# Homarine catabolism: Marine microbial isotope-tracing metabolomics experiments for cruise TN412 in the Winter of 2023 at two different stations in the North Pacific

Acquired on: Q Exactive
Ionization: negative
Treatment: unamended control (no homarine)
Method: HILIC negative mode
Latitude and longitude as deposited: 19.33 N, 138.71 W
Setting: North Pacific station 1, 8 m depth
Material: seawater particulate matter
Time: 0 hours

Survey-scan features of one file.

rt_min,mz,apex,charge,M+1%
20.69,106.040,5.8e5,-,-
20.73,61.996,4.2e5,-,-
20.84,61.987,9.8e5,-,-
20.86,137.940,3.6e5,-,-
20.94,61.987,9.8e5,-,-
21.00,61.996,4.5e5,-,-
21.15,135.944,8.7e5,-,-
21.31,184.937,2.6e5,-,-
21.36,61.002,2.4e5,-,-
21.51,61.987,9.1e5,-,-
21.65,61.987,8.4e5,-,-
21.90,61.987,8.4e5,-,-
21.95,106.040,5.2e5,-,-
22.01,120.971,4.1e5,-,-
22.09,61.987,7.8e5,-,-
22.22,61.001,4.1e5,-,-
22.26,106.040,5.8e5,-,-
22.26,61.996,4.7e5,-,-
22.26,109.040,2.4e5,-,-
22.47,61.996,4.8e5,-,-
22.53,106.040,8.8e5,1,5
22.53,109.040,2.5e5,-,-
22.59,61.987,8.0e5,-,-
22.70,137.940,3.2e5,-,-
22.86,61.987,7.6e5,-,-
22.98,106.040,8.0e5,-,-
23.06,61.001,2.9e5,-,-
23.09,106.040,1.0e6,-,-
23.09,154.971,5.7e5,-,-
23.15,61.987,5.8e5,-,-
23.25,61.987,6.0e5,-,-
23.26,90.970,5.5e5,-,-
23.29,122.035,2.8e5,-,-
23.36,90.970,5.9e5,-,-
23.46,120.971,5.6e5,-,-
23.51,90.970,4.7e5,-,-
23.51,61.001,3.4e5,-,-
23.53,92.024,4.9e5,-,-
23.54,61.987,5.7e5,-,-
23.59,94.992,5.0e6,-,-
23.59,122.035,8.1e5,-,-
23.59,82.029,5.8e5,-,-
23.59,105.045,3.5e5,-,-
23.63,86.024,4.6e5,-,-
23.65,107.024,5.4e5,-,-
23.66,95.024,5.6e5,-,-
23.68,125.035,4.7e5,-,-
23.71,61.987,6.2e5,-,-
23.74,75.008,4.0e5,-,-
23.76,98.024,6.8e5,-,-
23.77,111.019,4.7e5,-,-
23.83,61.987,6.8e5,-,-
23.83,124.051,3.2e5,-,-
23.85,90.970,4.7e5,-,-
23.85,113.035,3.8e5,-,-
23.87,105.045,4.3e5,-,-
23.90,61.001,4.7e5,-,-
23.90,96.008,4.0e5,-,-
23.93,120.971,6.0e5,-,-
23.94,98.024,9.0e5,-,-
23.94,82.029,7.7e5,-,-
23.94,99.019,5.6e5,-,-
23.94,101.023,3.3e5,-,-
23.96,95.024,7.6e5,1,6
23.96,80.964,6.2e5,-,-
23.96,75.008,5.4e5,-,-
23.96,124.051,3.8e5,-,-
23.97,136.051,1.0e6,-,-
23.99,98.024,1.1e6,-,-
23.99,107.024,8.7e5,-,-
23.99,119.024,3.7e5,-,-
24.02,61.987,6.9e5,-,-
24.02,100.985,6.4e5,-,-
24.10,86.024,9.6e5,-,-
24.10,74.024,6.5e5,-,-
24.10,80.964,5.3e5,-,-
24.15,125.035,1.1e6,-,-
24.16,109.040,4.1e6,-,-
24.16,134.035,9.7e5,-,-
24.16,111.019,9.5e5,-,-
24.16,113.035,8.1e5,-,-
24.16,97.040,7.6e5,-,-
24.16,132.056,7.6e5,1,10
24.16,119.024,6.0e5,-,-
24.16,93.008,5.3e5,-,-
24.16,123.019,4.4e5,-,-
24.16,94.029,4.3e5,-,-
24.16,162.067,3.3e5,-,-
24.16,141.030,3.3e5,-,-
24.16,130.040,3.2e5,-,-
24.16,100.003,2.6e5,-,-
24.16,176.046,2.6e5,-,-
24.16,189.078,2.5e5,-,-
24.16,126.030,2.3e5,-,-
24.16,101.035,2.3e5,-,-
24.16,191.057,2.3e5,-,-
24.18,105.045,5.0e5,-,-
24.21,101.023,4.2e5,-,-
24.24,99.019,9.3e5,-,-
24.24,121.040,8.0e5,-,-
24.24,81.045,5.9e5,-,-
24.24,123.019,5.7e5,-,-
24.24,98.035,3.0e5,-,-
24.24,94.004,2.8e5,-,-
24.24,151.050,2.5e5,-,-
24.26,83.024,5.2e6,1,4
24.26,68.013,4.5e6,-,-
24.26,91.029,1.9e6,-,-
24.26,122.035,1.8e6,-,-
24.26,98.024,1.7e6,1,5
24.26,136.051,1.5e6,-,-
24.26,65.013,1.5e6,-,-
24.26,107.024,1.4e6,-,-
24.26,92.024,1.3e6,-,-
24.26,95.024,1.3e6,-,-
24.26,82.029,1.2e6,1,5
24.26,86.024,1.1e6,-,-
24.26,65.997,1.1e6,-,-
24.26,107.035,1.0e6,-,-
24.26,66.009,9.9e5,-,-
24.26,108.019,9.3e5,-,-
24.26,111.019,9.2e5,-,-
24.26,96.008,9.1e5,-,-
24.26,74.024,8.0e5,-,-
24.26,137.035,7.5e5,-,-
24.26,97.040,7.1e5,-,-
24.26,152.046,6.5e5,-,-
24.26,110.035,6.3e5,-,-
24.26,69.008,6.3e5,-,-
24.26,119.024,6.0e5,-,-
24.26,76.987,5.6e5,-,-
24.26,145.051,5.3e5,-,-
24.26,93.008,5.3e5,-,-
24.26,175.062,4.6e5,-,-
24.26,114.019,4.5e5,-,-
24.26,72.992,4.5e5,-,-
24.26,127.050,3.7e5,-,-
24.26,67.029,3.5e5,-,-
24.26,76.003,3.4e5,-,-
24.26,120.019,3.4e5,-,-
24.26,118.040,3.4e5,-,-
24.26,161.046,3.4e5,-,-
24.26,84.008,3.2e5,-,-
24.26,84.019,3.1e5,-,-
24.26,110.024,2.8e5,-,-
24.26,131.035,2.8e5,-,-
24.26,146.035,2.8e5,-,-
24.26,133.040,2.7e5,-,-
24.26,87.044,2.7e5,-,-
24.26,133.051,2.7e5,-,-
24.26,178.062,2.4e5,-,-
24.27,139.050,4.0e5,-,-
24.35,75.008,8.9e5,-,-
24.35,200.957,3.3e5,-,-
24.37,266.929,4.0e5,-,-
24.39,61.001,5.1e5,-,-
24.39,332.901,2.3e5,-,-
24.41,143.107,3.1e5,-,-
24.42,140.977,4.0e6,-,-
24.44,306.922,2.7e5,-,-
24.44,73.028,2.5e5,-,-
24.44,333.899,2.5e5,-,-
24.47,108.019,6.7e5,-,-
24.47,121.029,2.3e5,-,-
24.49,96.987,3.2e6,-,-
24.49,366.885,2.8e5,-,-
24.49,91.021,2.4e5,-,-
24.50,149.046,3.2e5,-,-
24.50,84.027,2.5e5,-,-
24.50,154.061,2.3e5,-,-
24.50,381.880,2.3e5,-,-
24.52,160.051,3.3e5,-,-
24.52,116.024,3.2e5,-,-
24.52,179.057,3.2e5,-,-
24.52,141.030,2.6e5,-,-
24.53,803.071,2.7e5,-,-
24.53,107.043,2.4e5,-,-
24.55,372.894,4.0e5,-,-
24.55,226.054,3.5e5,-,-
24.55,704.107,2.8e5,-,-
24.56,825.061,2.7e5,-,-
24.58,143.107,3.9e5,-,-
24.59,462.869,5.3e5,-,-
24.59,811.761,4.3e5,-,-
24.59,736.798,3.7e5,-,-
24.61,167.960,3.5e5,-,-
24.61,789.779,2.8e5,-,-
24.62,568.833,1.1e6,-,-
24.62,558.817,3.8e5,-,-
24.62,133.051,2.6e5,-,-
24.64,822.753,4.5e5,-,-
24.64,439.863,4.4e5,-,-
24.64,760.094,4.3e5,-,-
24.64,402.372,3.9e5,-,-
24.64,120.019,2.9e5,-,-
24.65,730.782,4.1e5,-,-
24.65,146.979,3.2e5,-,-
24.65,593.808,3.1e5,-,-
24.65,157.123,2.9e5,-,-
24.67,621.815,1.4e6,-,-
24.67,752.765,4.9e5,-,-
24.67,386.881,3.7e5,-,-
24.67,602.309,3.4e5,-,-
24.67,149.046,3.3e5,-,-
24.67,124.023,2.6e5,-,-
24.68,771.744,4.4e6,-,-
24.68,666.281,1.9e6,-,-
24.68,580.312,1.4e6,-,-
24.68,758.753,6.7e5,-,-
24.68,717.447,4.1e5,-,-
24.68,179.057,2.3e5,-,-
24.70,68.013,4.6e6,-,-
24.70,74.024,1.0e6,-,-
24.70,76.987,8.7e5,-,-
24.70,727.780,8.0e5,-,-
24.70,792.742,6.9e5,-,-
24.70,800.771,5.9e5,-,-
24.70,694.807,5.4e5,-,-
24.70,111.055,4.5e5,-,-
24.70,72.008,3.6e5,-,-
24.70,100.003,3.3e5,-,-
24.70,110.024,3.0e5,-,-
24.70,668.785,2.8e5,-,-
24.70,708.272,2.7e5,-,-
24.71,749.762,1.4e6,-,-
24.71,705.798,7.2e5,-,-
24.71,702.793,3.5e5,-,-
24.71,245.958,3.0e5,-,-
24.73,157.015,4.3e5,-,-
24.73,130.040,3.2e5,-,-
24.73,93.033,3.1e5,-,-
24.73,230.947,3.0e5,-,-
24.73,515.851,2.8e5,-,-
24.74,754.751,6.1e5,-,-
24.74,790.072,5.3e5,-,-
24.74,139.993,3.8e5,-,-
24.74,72.992,3.5e5,-,-
24.74,372.894,3.1e5,-,-
24.74,314.917,2.8e5,-,-
24.75,655.791,4.7e5,-,-
24.75,315.902,3.7e5,-,-
24.77,177.947,3.2e5,-,-
24.77,667.284,2.5e5,-,-
24.79,683.440,3.3e6,-,-
24.79,696.775,2.2e6,-,-
24.79,311.930,1.3e6,-,-
24.79,271.938,1.1e6,-,-
24.79,683.775,8.2e5,3,77
24.79,825.227,7.0e5,-,-
24.79,788.089,5.6e5,-,-
24.79,548.828,5.3e5,-,-
24.79,803.070,5.3e5,-,-
24.79,758.783,4.9e5,-,-
24.79,895.370,4.6e5,-,-
24.79,626.128,4.6e5,-,-
24.79,507.334,3.3e5,-,-
24.79,124.001,3.0e5,-,-
24.80,294.904,6.1e7,-,-
24.80,367.882,4.4e7,-,-
24.80,559.815,1.4e7,-,-
24.80,718.762,1.3e7,1,9
24.80,665.780,1.2e7,1,12
24.80,632.793,9.9e6,-,-
24.80,579.810,9.9e6,-,-
24.80,685.775,8.9e6,-,-
24.80,738.758,6.4e6,-,-
24.80,791.740,4.3e6,-,-
24.80,654.789,4.0e6,-,-
24.80,844.722,2.5e6,1,17
24.80,560.316,2.1e6,-,-
24.80,767.415,1.6e6,-,-
24.80,877.708,1.6e6,-,-
24.80,813.735,9.8e5,-,-
24.80,661.452,8.9e5,-,-
24.80,873.378,7.5e5,-,-
24.80,897.704,7.1e5,-,-
24.80,769.771,6.7e5,-,-
24.80,754.417,6.4e5,-,-
24.80,789.739,6.0e5,-,-
24.80,767.750,5.5e5,-,-
24.80,315.402,5.5e5,-,-
24.80,697.108,4.9e5,-,-
24.80,803.244,4.1e5,-,-
24.80,417.895,3.9e5,-,-
24.80,102.989,3.4e5,-,-
24.80,661.785,2.8e5,-,-
24.80,646.793,2.3e5,-,-
24.82,400.868,1.0e8,-,-
24.82,228.932,7.5e7,-,-
24.82,334.896,6.5e7,-,-
24.82,312.915,7.1e6,1,5
24.82,732.093,2.2e6,-,-
24.82,760.753,1.3e6,-,-
24.82,772.245,1.2e6,2,58
24.82,780.761,8.4e5,-,-
24.82,724.774,7.2e5,-,-
24.82,746.755,6.8e5,-,-
24.82,845.224,6.5e5,2,67
24.82,377.902,6.2e5,-,-
24.82,704.107,6.2e5,-,-
24.82,710.117,5.6e5,-,-
24.82,183.983,5.5e5,-,-
24.82,825.060,5.5e5,3,94
24.82,527.830,4.5e5,-,-
24.82,811.762,4.2e5,-,-
24.82,711.435,3.8e5,-,-
24.82,789.780,2.4e5,-,-
24.83,802.740,2.3e6,-,-
24.83,754.083,2.0e6,-,-
24.83,789.404,1.9e6,-,-
24.83,739.260,1.3e6,-,-
24.83,686.277,1.2e6,-,-
24.83,838.057,1.1e6,-,-
24.83,205.965,1.0e6,-,-
24.83,792.242,9.4e5,-,-
24.83,732.427,7.6e5,-,-
24.83,161.975,7.5e5,-,-
24.83,648.454,4.6e5,-,-
24.83,261.918,3.0e5,-,-
24.83,157.123,2.5e5,-,-
24.85,825.729,1.6e6,-,-
24.85,674.798,1.1e6,-,-
24.85,580.813,9.7e5,-,-
24.85,860.047,9.1e5,-,-
24.85,719.096,8.8e5,-,-
24.85,716.789,7.7e5,-,-
24.85,454.853,5.7e5,-,-
24.85,803.404,3.8e5,-,-
24.85,306.922,2.3e5,-,-
24.86,314.900,5.2e6,-,-
24.86,855.725,6.0e5,-,-
24.86,689.453,5.5e5,-,-
24.86,303.909,4.4e5,-,-
24.86,768.083,4.1e5,-,-
24.88,643.797,1.5e6,-,-
24.88,866.717,8.3e5,-,-
24.88,833.744,6.0e5,-,-
24.88,739.428,4.7e5,-,-
24.88,652.816,4.3e5,-,-
24.88,878.209,4.2e5,-,-
24.88,160.051,2.9e5,-,-
24.89,96.008,9.8e5,-,-
24.89,114.019,5.1e5,-,-
24.89,574.819,4.2e5,-,-
24.89,110.024,4.1e5,-,-
24.89,82.040,4.1e5,-,-
24.89,369.386,4.0e5,-,-
24.89,72.008,3.7e5,-,-
24.89,702.791,3.0e5,-,-
24.90,162.959,6.9e7,-,-
24.90,115.075,3.4e5,-,-
24.90,143.107,3.1e5,-,-
24.90,101.060,2.8e5,-,-
24.93,62.996,4.8e6,-,-
24.93,98.024,1.7e6,-,-
24.93,113.035,7.6e5,-,-
24.93,158.008,2.5e5,-,-
